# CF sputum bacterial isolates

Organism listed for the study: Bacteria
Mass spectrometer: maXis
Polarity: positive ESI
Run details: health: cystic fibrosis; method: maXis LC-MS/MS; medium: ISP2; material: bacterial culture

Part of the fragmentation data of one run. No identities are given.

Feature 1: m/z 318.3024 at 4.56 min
102.094 26
102.110 20
114.998 23
132.051 23
158.052 20
160.073 21
162.043 20
165.088 26
189.968 21
192.936 20
193.049 27
200.014 19
228.239 18
248.932 20
256.259 100
257.265 36
259.863 24
260.165 18
300.284 34
301.283 18
313.829 18
316.236 30

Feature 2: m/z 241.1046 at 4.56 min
58.937 7
84.919 19
118.914 16
138.980 12
145.043 13
146.048 14
153.921 18
158.041 14
159.061 100
160.068 10
169.085 12
171.039 17
172.069 31
173.093 11
184.016 14
184.071 36
185.081 30
186.086 28
188.067 13
194.068 12
199.095 16
226.247 17

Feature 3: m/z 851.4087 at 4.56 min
106.941 37
152.080 46
184.066 41
261.122 39
288.915 33
331.059 29
343.197 35
437.192 100
438.210 50
457.271 33
558.900 32
560.806 33
642.047 29
646.759 29
679.220 32
688.100 39
699.019 31
728.276 46
739.060 41
789.741 44
808.988 30
849.267 31

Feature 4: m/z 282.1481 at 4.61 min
94.083 55
95.076 53
98.974 37
108.026 44
121.094 47
147.108 36
157.094 45
158.053 48
159.059 65
160.076 42
172.071 96
174.047 38
175.054 44
185.075 100
186.048 43
196.070 64
201.065 39
214.115 39
225.133 59
226.089 50
248.220 44
280.208 49

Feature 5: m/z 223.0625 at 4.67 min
103.937 17
114.996 23
116.987 20
135.058 24
137.001 22
152.043 20
154.954 17
159.852 24
169.033 19
172.005 17
179.052 21
190.994 29
191.843 17
194.995 18
196.967 19
207.025 34
207.050 23
208.050 22
209.006 100
210.007 38
211.008 19
214.984 22

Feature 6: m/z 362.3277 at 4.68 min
107.042 56
111.072 44
124.110 39
132.092 48
138.847 55
139.032 53
142.006 50
146.106 39
175.056 37
219.084 43
232.069 47
256.258 100
260.162 43
261.158 38
271.272 41
300.251 41
300.287 99
305.038 35
307.238 47
318.290 40
343.116 44
343.238 36

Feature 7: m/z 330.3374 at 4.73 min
106.074 61
139.107 62
147.113 79
150.077 62
158.053 61
171.839 100
176.933 77
189.067 68
200.064 79
204.926 56
211.095 59
214.080 46
222.199 92
229.006 58
229.931 93
248.229 72
250.252 55
250.936 54
259.107 66
263.107 66
312.329 97
314.214 70

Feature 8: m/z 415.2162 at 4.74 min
98.067 16
107.085 20
119.077 100
135.074 30
136.085 15
136.824 10
143.073 14
173.069 14
177.036 14
226.957 10
268.958 15
276.988 18
301.905 9
316.227 12
337.289 9
346.197 12
353.230 19
368.196 14
371.256 10
379.924 11
398.234 14
412.332 10

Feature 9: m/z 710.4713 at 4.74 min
158.958 9
204.118 8
265.082 7
279.224 8
292.147 10
296.255 9
299.997 8
323.776 8
336.774 8
378.343 7
425.669 7
435.773 10
437.191 100
438.189 46
441.331 8
445.176 7
447.084 8
459.273 7
472.820 7
505.796 7
556.800 11
648.071 7

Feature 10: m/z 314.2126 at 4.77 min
88.106 22
133.953 23
143.089 21
146.051 34
149.011 21
158.048 20
159.061 100
160.066 23
165.061 37
170.093 26
172.070 46
183.067 20
185.083 26
186.084 21
190.092 21
196.069 37
197.076 21
202.076 39
216.931 21
244.000 22
296.191 23
299.218 23

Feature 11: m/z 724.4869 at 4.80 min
177.102 10
226.945 10
268.961 13
271.889 10
287.173 21
310.182 11
406.419 18
415.137 10
437.136 10
437.190 100
438.192 25
439.198 24
439.231 11
453.154 11
454.168 13
462.875 12
467.122 14
474.942 15
498.116 10
536.768 14
554.792 18
659.221 11

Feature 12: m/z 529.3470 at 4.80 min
182.992 35
241.094 39
242.926 38
244.081 36
266.880 37
270.176 74
272.194 100
274.184 48
274.279 38
275.170 50
288.196 46
297.253 36
301.031 39
320.117 37
389.759 38
403.912 35
419.041 44
423.296 37
437.216 44
441.101 43
466.190 41
491.332 36

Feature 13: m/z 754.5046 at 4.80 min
194.096 17
246.259 23
264.930 16
266.061 18
289.138 16
340.244 19
340.277 100
341.280 19
390.879 19
406.190 17
435.819 21
437.189 85
437.453 17
438.196 25
439.210 24
474.132 20
530.220 21
572.781 18
576.969 16
578.164 17
617.326 20
722.207 17

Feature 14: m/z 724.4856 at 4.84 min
89.049 13
240.121 17
245.033 15
354.850 15
354.932 18
384.170 15
411.181 13
436.887 26
437.190 100
438.204 25
439.208 12
451.195 12
452.201 13
453.173 25
470.253 16
477.829 13
530.100 12
550.494 19
649.449 12
650.854 13
681.223 14
706.329 15

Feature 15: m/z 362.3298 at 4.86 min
130.090 13
144.918 16
157.835 11
185.080 16
187.081 11
195.047 13
212.232 23
213.922 15
234.205 14
238.244 17
256.257 21
260.155 13
261.163 25
278.164 15
300.213 21
300.286 100
301.293 14
302.320 14
311.237 14
319.192 13
323.228 12
359.251 12

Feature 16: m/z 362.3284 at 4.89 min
159.068 28
162.055 30
169.002 27
174.051 31
178.027 27
191.042 26
215.027 27
216.055 28
238.247 24
246.967 32
256.258 66
257.260 23
258.272 32
261.162 34
271.879 28
274.272 26
300.286 100
301.286 81
303.102 26
321.136 25
328.064 32
330.274 26

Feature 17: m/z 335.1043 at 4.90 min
78.084 21
122.920 28
129.098 40
132.097 37
162.048 100
163.103 31
167.024 26
173.132 34
174.049 93
174.925 25
179.019 24
190.040 35
197.064 36
201.200 36
224.128 30
227.023 22
242.259 25
267.862 23
286.273 27
301.090 25
316.277 21
333.245 23

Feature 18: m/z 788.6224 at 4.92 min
184.037 20
184.065 100
185.067 23
198.969 15
260.156 24
276.204 23
299.163 22
306.165 21
404.836 18
432.904 21
542.239 19
553.752 28
565.164 17
574.811 19
606.551 19
618.736 20
621.976 21
645.586 21
680.762 18
689.385 18
762.924 17
788.623 18

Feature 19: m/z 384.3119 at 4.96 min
127.033 83
137.129 93
148.092 86
183.059 64
231.025 69
236.100 72
236.152 100
270.019 76
287.173 90
288.198 72
289.189 26
322.896 69
327.993 22
343.154 95
355.124 43
366.259 78
367.097 76
370.053 78

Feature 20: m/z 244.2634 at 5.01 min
68.086 15
117.045 15
118.061 23
120.943 18
130.058 15
138.053 18
142.996 17
147.062 33
156.992 22
159.060 39
161.037 17
172.068 17
174.049 23
174.975 19
175.056 100
176.061 16
179.211 17
185.089 15
188.069 17
202.085 18
211.057 20
225.040 21

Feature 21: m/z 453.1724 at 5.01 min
139.107 20
177.123 13
190.119 16
218.978 12
224.933 13
239.225 11
240.242 14
260.156 100
261.158 13
262.162 14
267.934 13
280.264 13
302.891 20
313.270 18
330.874 13
344.316 16
384.303 12
450.381 15
451.077 12
451.144 11
451.371 21
451.388 15

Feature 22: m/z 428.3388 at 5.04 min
98.972 81
109.058 72
119.047 86
119.077 65
121.094 79
135.033 86
135.068 100
149.048 65
151.063 67
170.995 64
177.036 65
184.151 89
239.838 68
256.055 62
264.266 94
283.091 99
285.230 62
301.283 76
346.193 62
367.291 62
412.279 78
412.453 64

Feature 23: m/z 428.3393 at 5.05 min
119.082 100
125.050 38
129.046 44
136.831 54
147.068 60
162.941 40
196.981 50
198.963 36
232.819 38
260.162 56
273.167 60
295.352 59
299.088 55
308.184 54
350.691 55
356.148 42
358.295 61
365.235 44
387.234 40
396.834 45
409.400 39
426.281 37

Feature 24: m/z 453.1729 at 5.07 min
120.070 38
155.140 42
177.150 54
181.027 46
212.233 46
239.773 45
245.080 43
256.255 45
256.937 40
266.130 38
272.116 37
274.187 42
300.284 92
311.257 39
313.270 86
334.918 52
336.887 40
345.326 51
450.370 68
450.984 37
451.233 39
451.378 100

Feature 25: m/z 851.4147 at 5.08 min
184.068 15
226.943 9
289.182 7
303.220 7
433.202 7
436.043 7
436.160 8
436.309 7
437.193 100
438.198 31
439.207 8
454.171 9
489.121 9
528.201 8
570.792 7
610.169 7
622.806 7
706.933 9
708.018 9
744.669 10
785.940 7
808.015 7

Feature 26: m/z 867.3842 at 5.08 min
61.061 15
158.955 11
303.141 12
311.922 15
314.267 14
437.191 12
453.166 100
454.168 70
454.311 10
454.867 13
455.166 20
456.180 16
538.101 11
546.203 17
563.132 15
661.911 11
669.997 12
673.715 10
734.740 12
776.930 14
815.063 15
863.293 11

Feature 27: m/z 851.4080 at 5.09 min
184.067 17
226.957 8
241.106 10
297.054 11
387.147 8
404.312 11
436.255 10
436.903 10
437.136 10
437.190 100
438.199 28
439.188 12
440.203 11
504.508 10
552.521 8
568.906 10
598.616 11
672.342 13
672.811 8
726.517 9
746.396 10
808.012 11

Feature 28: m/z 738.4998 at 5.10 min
189.045 16
310.270 17
311.280 20
315.100 16
324.181 18
328.227 19
400.090 17
437.190 100
438.188 58
439.195 26
443.289 15
451.204 26
452.218 21
453.164 29
454.168 22
504.825 26
529.816 24
576.945 19
618.760 23
639.077 18
639.439 18
650.727 19

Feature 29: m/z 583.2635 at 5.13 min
151.007 23
201.932 26
203.160 22
293.167 21
294.139 22
298.209 19
302.219 23
309.124 20
310.139 20
310.266 100
311.272 21
329.110 23
344.125 20
345.140 26
437.203 53
470.758 21
486.119 20
495.198 19
523.232 25
553.213 22
566.228 36
568.236 22

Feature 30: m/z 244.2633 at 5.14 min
44.989 20
99.021 17
116.057 18
116.978 19
119.071 17
121.081 23
130.056 21
136.924 18
137.985 17
144.043 24
147.064 50
159.063 44
161.041 17
175.056 100
176.058 20
185.023 19
186.049 31
186.089 18
188.053 17
188.074 25
197.056 18
213.068 18

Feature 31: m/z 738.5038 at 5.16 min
175.027 14
221.111 15
271.148 16
324.284 14
359.270 14
366.132 13
437.189 100
438.194 38
439.191 19
451.201 12
455.197 15
461.279 12
481.227 12
482.122 11
486.145 12
495.188 12
531.841 11
543.239 12
551.530 12
563.490 13
572.861 13
665.743 11

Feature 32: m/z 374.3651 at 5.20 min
132.101 35
139.016 35
185.040 25
192.881 26
208.993 37
226.260 38
227.167 30
256.169 27
259.088 26
260.159 34
268.295 46
269.140 34
270.081 26
273.160 29
273.192 29
273.930 31
275.995 28
298.176 25
312.319 100
313.330 47
356.353 40
374.361 72

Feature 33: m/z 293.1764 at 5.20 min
62.076 18
102.118 19
127.141 21
144.069 18
147.057 19
156.200 18
160.070 100
161.073 86
163.055 17
165.058 19
171.060 27
174.047 18
183.794 17
188.065 29
189.068 67
189.103 17
190.076 48
191.052 32
193.060 18
203.084 25
204.089 18
217.099 26

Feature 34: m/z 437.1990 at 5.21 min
124.932 6
136.059 5
136.922 5
218.913 6
222.997 7
227.176 5
248.866 5
294.873 5
302.881 6
303.116 10
314.888 5
334.274 5
336.194 6
337.841 7
366.137 5
372.990 5
381.115 6
407.040 5
412.433 7
422.796 6
433.694 6
437.193 100

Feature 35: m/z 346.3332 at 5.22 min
92.050 14
118.057 23
131.072 16
150.109 11
168.067 17
183.126 13
185.010 13
211.083 16
240.266 12
244.258 11
256.908 15
265.124 12
276.945 13
283.147 11
284.159 11
284.230 20
284.292 100
284.326 19
302.919 12
309.110 12
329.327 13
346.331 26

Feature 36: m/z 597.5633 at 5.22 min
134.961 8
157.117 8
161.170 7
167.099 9
175.101 9
211.101 8
264.952 8
272.161 9
273.213 8
288.181 7
293.120 7
294.180 9
310.267 100
311.269 22
312.267 8
360.996 8
413.080 9
437.182 8
460.130 11
502.842 8
553.860 8
595.315 8

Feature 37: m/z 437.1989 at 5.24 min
130.847 60
189.007 63
201.087 94
213.120 77
246.152 71
277.087 92
280.219 85
287.014 63
297.235 58
303.116 97
304.121 65
307.158 100
313.174 84
318.890 85
324.277 56
328.313 68
329.323 77
356.200 65
368.997 87
399.863 82
400.357 76
407.173 74

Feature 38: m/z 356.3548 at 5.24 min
102.084 73
106.089 76
107.079 64
107.906 49
113.095 87
136.106 85
145.859 65
153.124 69
158.922 64
199.039 67
233.180 63
238.063 60
247.897 55
258.165 82
260.159 100
270.267 62
312.323 63
322.213 56
331.214 59
337.318 47
338.337 71
339.335 50

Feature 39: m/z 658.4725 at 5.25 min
136.085 11
162.890 13
192.881 11
199.069 9
213.085 10
225.888 12
241.103 9
244.143 9
244.259 100
245.261 45
288.283 9
311.276 16
358.366 8
368.298 12
380.886 10
413.225 10
437.191 14
438.196 17
439.198 9
479.022 11
506.351 10
555.209 11

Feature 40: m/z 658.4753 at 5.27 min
107.958 12
136.078 12
224.038 12
244.258 100
245.263 14
260.149 14
270.975 17
304.136 12
327.931 14
342.855 13
346.186 14
355.315 17
364.160 13
425.361 12
437.191 13
459.158 14
475.081 15
475.289 15
505.201 15
512.161 17
552.713 12
615.918 14

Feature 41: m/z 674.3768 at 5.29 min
129.049 6
155.009 7
185.008 5
209.759 5
213.868 6
258.178 8
260.085 6
260.159 100
261.126 6
261.157 11
276.164 5
315.107 5
381.270 6
434.997 5
437.188 7
438.185 6
439.189 6
469.106 6
503.238 6
526.889 6
552.755 6
567.337 6

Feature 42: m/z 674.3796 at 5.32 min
117.084 9
133.080 8
240.100 9
247.175 7
256.166 10
260.161 100
261.165 15
318.163 8
374.322 8
378.355 8
381.252 7
402.175 7
404.160 7
406.215 8
407.029 11
416.155 8
437.189 16
438.199 7
472.929 7
473.158 7
483.260 9
570.208 7

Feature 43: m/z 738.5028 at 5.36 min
199.977 5
202.124 7
226.952 6
239.743 5
270.209 5
272.717 7
313.375 5
324.283 6
327.204 6
327.359 7
437.191 100
437.287 10
437.328 8
438.192 39
438.848 6
439.194 6
440.249 6
523.001 7
532.839 6
561.193 7
635.411 6
695.086 6

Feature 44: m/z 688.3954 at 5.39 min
83.099 12
147.096 15
226.951 15
270.184 25
271.183 44
272.158 13
272.195 42
273.167 15
273.197 19
274.176 100
275.179 50
276.151 40
288.925 17
298.953 12
366.239 12
412.332 12
421.149 16
437.191 13
519.272 14
521.964 12
560.137 12
561.098 12

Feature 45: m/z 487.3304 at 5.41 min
129.043 41
149.053 43
156.979 54
167.992 45
168.971 48
215.135 45
241.069 59
255.192 42
260.175 63
291.005 49
294.925 46
299.094 41
320.355 89
374.049 90
375.060 100
376.035 51
377.044 41
413.804 52
444.274 75
445.272 43
471.177 55
484.401 45

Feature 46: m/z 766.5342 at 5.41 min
156.984 10
178.104 10
242.139 10
332.944 9
390.230 11
425.156 11
425.258 11
437.090 10
437.190 100
438.126 12
438.196 47
439.193 34
452.214 11
453.165 11
454.159 10
493.141 12
508.183 14
510.199 11
524.134 12
551.838 11
556.959 11
592.542 11

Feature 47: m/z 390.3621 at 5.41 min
110.064 30
130.828 42
132.094 32
134.899 34
135.077 40
147.113 38
149.019 62
171.109 33
204.982 33
208.941 42
225.067 27
251.115 32
260.155 30
274.853 28
284.289 70
288.189 29
289.195 26
328.318 100
329.027 28
329.316 31
330.331 32
372.349 34

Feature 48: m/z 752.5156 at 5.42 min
256.300 9
300.938 8
338.130 7
338.265 8
342.236 8
365.113 7
365.353 6
394.878 7
397.920 8
425.106 10
437.190 100
438.194 28
453.179 6
492.210 7
504.097 8
528.836 6
534.980 11
567.279 8
579.130 8
598.105 7
696.087 8
733.742 7

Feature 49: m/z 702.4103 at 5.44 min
193.074 8
246.264 8
270.185 8
286.177 87
287.179 27
288.151 7
288.189 100
289.193 31
290.195 7
311.083 8
315.110 9
341.927 7
393.254 8
437.057 8
437.186 26
437.231 9
438.197 7
448.140 9
475.167 11
501.188 7
521.132 10
561.829 10

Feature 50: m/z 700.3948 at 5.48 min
106.076 6
113.966 6
123.926 6
133.886 6
162.114 6
184.072 7
193.049 7
220.160 6
241.214 5
273.285 6
282.171 6
284.116 5
284.195 6
286.176 100
287.183 25
288.192 85
289.196 16
423.116 7
437.188 6
438.182 13
439.206 6
555.818 7

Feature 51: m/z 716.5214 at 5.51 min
172.066 8
206.921 9
226.952 8
245.170 10
286.182 11
289.189 8
298.212 15
298.984 9
300.189 16
300.227 42
302.209 8
302.244 10
302.301 100
303.306 23
360.026 8
368.311 34
437.196 22
438.200 14
518.040 8
540.198 8
549.818 8
714.379 8

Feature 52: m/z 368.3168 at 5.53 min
99.970 63
108.082 48
109.094 57
174.893 52
176.103 61
185.027 67
189.065 51
193.855 60
194.116 57
201.155 49
230.968 61
259.761 50
268.257 52
270.176 49
271.103 57
272.202 100
272.963 55
277.061 96
277.923 84
333.246 58
334.242 49
351.154 49

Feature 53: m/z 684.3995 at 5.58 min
129.981 3
226.131 4
261.158 3
266.214 4
269.820 4
270.042 5
270.182 100
271.185 17
271.222 6
272.196 63
272.290 19
273.200 17
274.179 4
288.919 3
356.254 3
395.274 3
412.338 8
413.340 3
437.191 8
439.215 3
459.159 3
473.344 4

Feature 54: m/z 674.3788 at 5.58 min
102.062 10
104.045 5
145.818 6
237.230 8
247.970 8
258.143 11
258.768 6
260.159 100
261.161 40
262.167 6
275.877 5
283.188 5
304.872 5
382.247 5
391.242 6
437.194 16
438.190 9
445.673 5
532.862 7
554.788 5
603.622 5
620.391 6

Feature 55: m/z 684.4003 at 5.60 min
102.978 24
178.089 31
185.081 26
269.314 24
270.183 100
271.112 34
271.182 37
272.196 66
272.289 39
273.204 28
273.295 27
288.915 23
304.313 23
317.063 27
363.053 35
396.343 24
438.200 24
470.073 24
502.027 26
502.152 25
516.285 24
681.936 29

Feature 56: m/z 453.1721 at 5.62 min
109.093 21
112.985 22
136.924 20
151.142 22
158.073 23
173.012 23
173.077 21
177.084 20
179.080 20
179.174 21
200.957 19
237.897 20
238.226 19
270.189 32
272.191 21
284.297 20
296.149 22
311.253 40
313.270 100
314.207 20
314.273 23
349.674 25

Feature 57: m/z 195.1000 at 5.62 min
95.037 44
121.019 100
122.022 35
123.112 36
133.981 13
139.034 44
149.050 31
153.029 42
155.048 42
161.036 47
164.065 44
164.958 40
169.067 33
176.930 28
177.108 26

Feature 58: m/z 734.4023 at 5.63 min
242.920 13
271.125 12
293.089 12
320.180 57
321.184 13
323.214 10
327.931 9
398.261 13
414.067 11
421.259 9
437.189 100
438.191 16
453.158 9
464.211 9
490.159 9
494.074 14
494.242 8
513.093 9
623.381 9
627.232 11
640.964 9
660.114 9

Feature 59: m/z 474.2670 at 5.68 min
120.958 57
121.097 52
123.115 45
161.100 45
162.936 49
163.050 50
165.084 42
202.153 47
205.088 41
219.173 50
222.149 47
233.147 45
284.200 56
311.251 100
311.280 46
312.816 44
314.276 43
322.900 55
348.017 45
352.915 41
431.217 51
433.247 47

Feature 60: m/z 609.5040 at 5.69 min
173.077 5
178.004 5
270.181 5
272.196 6
272.283 6
292.163 34
293.161 10
294.185 14
295.183 5
296.182 5
310.196 5
337.882 7
338.300 100
339.305 19
339.361 5
341.134 5
343.375 6
344.353 6
437.182 5
438.184 5
498.152 5
516.186 6

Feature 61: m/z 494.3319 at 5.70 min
95.080 38
104.096 61
135.107 34
140.026 33
153.122 36
154.922 54
164.030 30
167.138 31
184.067 100
239.229 43
242.951 37
279.238 38
279.261 34
284.002 43
301.128 31
313.147 33
322.307 58
345.232 41
353.312 99
446.198 30
449.208 35
477.261 31

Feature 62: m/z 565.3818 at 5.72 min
130.045 8
201.082 8
270.191 9
272.194 8
274.204 8
274.230 8
288.191 13
289.193 28
290.209 10
291.196 8
292.165 26
293.166 23
294.179 100
295.184 33
296.179 8
297.241 9
310.176 16
312.193 14
431.105 8
447.417 11
454.316 8
563.279 8

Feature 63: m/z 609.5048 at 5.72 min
194.182 11
235.040 12
235.175 11
241.082 8
292.168 19
294.180 18
310.187 10
320.181 16
327.953 9
334.122 8
337.101 9
338.101 8
338.300 100
339.082 9
339.301 58
340.308 17
352.303 8
391.159 12
401.445 9
458.247 9
566.201 9
590.607 9
